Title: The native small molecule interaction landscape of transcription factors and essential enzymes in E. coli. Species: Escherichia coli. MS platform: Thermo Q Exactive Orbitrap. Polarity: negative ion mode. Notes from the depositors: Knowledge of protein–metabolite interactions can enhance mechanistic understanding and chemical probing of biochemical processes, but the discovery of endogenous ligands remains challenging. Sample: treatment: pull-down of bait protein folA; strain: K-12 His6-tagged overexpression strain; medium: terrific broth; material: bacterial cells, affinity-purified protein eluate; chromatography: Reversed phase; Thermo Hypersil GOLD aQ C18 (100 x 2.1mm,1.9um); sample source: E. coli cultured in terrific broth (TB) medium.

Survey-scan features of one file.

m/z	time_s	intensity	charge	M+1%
1381.968	318	1.9e4	-	-
186.084	318	1.5e4	-	-
300.810	319	2.1e4	-	-
314.033	319	1.8e4	-	-
261.222	320	2.4e4	-	-
387.202	320	2.0e4	-	-
187.115	320	1.5e4	-	-
240.087	322	6.2e4	-	-
150.956	322	2.0e4	-	-
195.138	323	1.7e4	-	-
241.870	324	2.4e4	-	-
138.909	324	2.3e4	-	-
202.108	324	1.8e4	-	-
196.024	324	1.6e4	-	-
204.946	325	3.1e4	-	-
221.117	325	1.9e4	-	-
262.852	325	1.9e4	-	-
250.144	325	1.5e4	-	-
107.049	328	1.7e4	-	-
144.054	329	1.7e4	-	-
224.915	329	1.7e4	-	-
285.207	331	2.4e4	-	-
109.028	331	1.9e4	-	-
225.185	332	1.6e4	-	-
179.074	333	1.3e5	-	-
215.164	333	5.7e4	-	-
180.102	333	1.6e4	-	-
221.102	334	1.7e4	-	-
195.029	334	1.5e4	-	-
161.063	336	3.5e4	-	-
144.990	336	1.7e4	-	-
227.004	336	1.6e4	-	-
160.083	337	4.3e4	-	-
207.102	337	1.9e4	-	-
284.867	338	4.5e4	-	-
147.080	338	2.2e4	-	-
271.228	338	1.9e4	-	-
257.239	338	1.8e4	-	-
195.138	338	1.7e4	-	-
193.050	338	1.6e4	-	-
277.144	339	7.2e4	-	-
150.008	339	3.1e4	-	-
223.097	339	1.6e4	-	-
296.919	341	1.9e4	-	-
242.103	341	1.8e4	-	-
227.986	341	1.6e4	-	-
188.938	342	5.6e4	-	-
237.134	342	1.7e4	-	-
270.215	342	1.5e4	-	-
122.966	343	5.9e4	-	-
294.903	343	3.0e4	-	-
299.186	343	2.6e4	-	-
327.254	343	2.2e4	-	-
210.113	343	1.4e4	-	-
244.874	345	5.6e4	-	-
184.967	345	4.1e4	-	-
135.047	345	2.6e4	-	-
302.985	345	2.1e4	-	-
1381.970	345	1.5e4	-	-
228.931	346	1.2e5	-	-
244.985	346	1.1e5	-	-
180.988	346	7.5e4	-	-
334.896	346	6.0e4	-	-
400.867	346	3.9e4	-	-
390.831	346	2.5e4	-	-
456.803	346	2.1e4	-	-
256.926	346	2.0e4	-	-
107.016	346	1.9e4	-	-
350.838	347	2.1e4	-	-
257.066	347	1.9e4	-	-
440.860	348	1.7e4	-	-
137.096	348	1.6e4	-	-
163.078	350	2.7e4	-	-
166.956	350	2.4e4	-	-
140.977	350	2.0e4	-	-
187.115	350	1.7e4	-	-
341.196	350	1.6e4	-	-
190.954	351	2.9e4	-	-
287.150	351	1.7e4	-	-
145.068	352	1.9e4	-	-
172.105	353	2.9e4	-	-
269.175	353	2.0e4	-	-
181.035	355	2.4e4	-	-
271.228	355	1.9e4	-	-
254.103	355	1.8e4	-	-
132.922	356	1.7e4	-	-
185.111	357	2.4e4	-	-
162.018	357	2.0e4	-	-
210.040	357	2.0e4	-	-
209.118	357	1.8e4	-	-
135.029	359	6.0e4	-	-
174.954	359	5.6e4	-	-
191.055	359	4.9e4	-	-
237.113	359	4.3e4	-	-
146.992	359	3.2e4	-	-
242.066	359	3.0e4	-	-
150.956	359	2.4e4	-	-
223.797	359	2.3e4	-	-
195.029	359	2.0e4	-	-
158.992	359	1.9e4	-	-
144.054	359	1.9e4	-	-
235.118	359	1.9e4	-	-
387.202	359	1.8e4	-	-
275.150	359	1.8e4	-	-
389.181	359	1.8e4	-	-
221.102	359	1.6e4	-	-
147.029	360	6.9e4	-	-
345.155	360	2.5e4	-	-
311.222	360	2.1e4	-	-
197.044	360	1.8e4	-	-
193.086	361	2.7e4	-	-
134.046	361	1.7e4	-	-
271.191	362	5.2e4	-	-
181.050	362	2.0e4	-	-
205.034	364	1.6e4	-	-
234.157	365	2.4e4	-	-
139.050	365	1.8e4	-	-
127.014	365	1.6e4	-	-
315.181	365	1.6e4	-	-
257.239	366	1.5e4	-	-
158.089	367	2.3e4	-	-
221.066	367	1.9e4	-	-
166.992	369	6.3e4	-	-
208.934	369	4.6e4	-	-
313.931	369	4.2e4	-	-
269.077	369	2.1e4	-	-
433.243	369	1.9e4	-	-
130.991	369	1.7e4	-	-
146.045	370	2.7e4	-	-
174.048	370	2.0e4	-	-
270.207	371	6.0e4	-	-
242.220	371	2.9e4	-	-
221.081	371	2.6e4	-	-
160.060	372	1.2e5	-	-
191.019	372	8.4e4	-	-
235.953	372	7.3e4	-	-
286.002	372	4.4e4	-	-
163.024	372	4.3e4	-	-
171.977	372	3.4e4	-	-
290.893	372	3.3e4	-	-
176.935	372	3.0e4	-	-
193.035	372	2.8e4	-	-
172.974	372	2.4e4	-	-
219.050	372	2.2e4	-	-
144.054	372	2.0e4	-	-
242.103	372	1.9e4	-	-
307.139	372	1.9e4	-	-
144.990	372	1.8e4	-	-
327.181	374	7.9e4	-	-
256.846	374	7.0e4	-	-
274.880	374	6.4e4	-	-
196.894	374	4.3e4	-	-
297.170	374	3.4e4	-	-
255.160	374	2.7e4	-	-
157.013	374	2.6e4	-	-
127.002	374	2.2e4	-	-
359.171	374	2.0e4	-	-
233.066	374	1.9e4	-	-
237.134	374	1.9e4	-	-
372.808	375	4.0e4	-	-
193.090	376	1.1e5	-	-
130.086	376	6.2e4	-	-
166.983	376	3.5e4	-	-
209.081	376	2.5e4	-	-
385.295	377	2.4e4	-	-
240.087	377	2.0e4	-	-
350.860	379	1.1e5	1	22
270.904	379	5.2e4	-	-
400.762	379	4.5e4	-	-
187.133	379	3.7e4	-	-
165.003	379	2.7e4	-	-
399.762	379	2.2e4	-	-
202.108	379	1.8e4	-	-
118.931	380	9.1e4	-	-
398.761	380	3.1e4	-	-
195.029	380	1.9e4	-	-
165.058	380	1.9e4	-	-
371.171	380	1.9e4	-	-
236.979	381	1.1e5	-	-
397.762	381	3.2e4	-	-
307.154	381	2.9e4	-	-
396.762	381	2.7e4	-	-
218.104	382	5.8e4	-	-
342.798	382	2.9e4	-	-
255.196	384	6.7e4	-	-
294.982	384	5.0e4	-	-
369.300	384	4.2e4	-	-
235.871	384	2.8e4	-	-
340.795	385	5.7e4	-	-
243.196	385	3.3e4	-	-
162.048	385	2.7e4	-	-
152.070	385	2.1e4	-	-
131.052	385	2.1e4	-	-
285.207	386	3.8e4	-	-
162.076	386	2.5e4	-	-
123.080	386	2.3e4	-	-
163.087	388	3.4e4	-	-
195.138	388	2.7e4	-	-
249.149	388	2.5e4	-	-
236.105	390	1.2e5	-	-
